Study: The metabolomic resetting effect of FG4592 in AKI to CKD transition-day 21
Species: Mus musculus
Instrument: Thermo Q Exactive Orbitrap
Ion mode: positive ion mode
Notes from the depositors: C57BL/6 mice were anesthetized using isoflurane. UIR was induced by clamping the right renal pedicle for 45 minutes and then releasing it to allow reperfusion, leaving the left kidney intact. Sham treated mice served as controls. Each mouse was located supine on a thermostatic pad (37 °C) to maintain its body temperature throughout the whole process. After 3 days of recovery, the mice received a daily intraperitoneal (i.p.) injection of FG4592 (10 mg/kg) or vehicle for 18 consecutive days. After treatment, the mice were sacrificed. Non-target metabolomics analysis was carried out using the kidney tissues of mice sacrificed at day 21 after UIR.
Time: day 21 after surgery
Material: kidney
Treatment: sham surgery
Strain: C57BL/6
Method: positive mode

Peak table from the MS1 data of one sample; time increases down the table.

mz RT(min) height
444.2 12.20 4.7e5
153.0 12.20 4.2e5
439.3 12.20 3.1e5
132.1 12.22 3.2e6
549.4 12.22 2.0e6
98.5 12.22 1.4e6
181.0 12.22 1.3e6
136.1 12.22 1.3e6
140.1 12.22 1.1e6
297.3 12.22 1.0e6
90.5 12.22 5.6e5
141.1 12.22 4.9e5
111.5 12.22 4.3e5
154.1 12.22 3.2e5
112.5 12.22 2.8e5
485.3 12.25 5.3e6
274.3 12.25 4.9e6
290.3 12.25 2.2e6
288.3 12.25 1.8e6
467.3 12.25 1.8e6
384.3 12.25 9.9e5
337.2 12.25 8.3e5
89.5 12.25 7.0e5
198.0 12.25 6.3e5
636.4 12.25 5.9e5
760.6 12.25 2.6e5
286.3 12.25 2.5e5
470.3 12.27 2.3e6
136.1 12.27 1.3e6
268.3 12.27 1.2e6
430.3 12.27 9.3e5
317.3 12.27 5.1e5
224.0 12.27 4.0e5
187.0 12.27 3.5e5
170.2 12.27 2.7e5
164.1 12.27 2.6e5
318.3 12.30 5.2e6
183.0 12.30 2.1e6
101.1 12.30 1.7e6
758.6 12.30 1.7e6
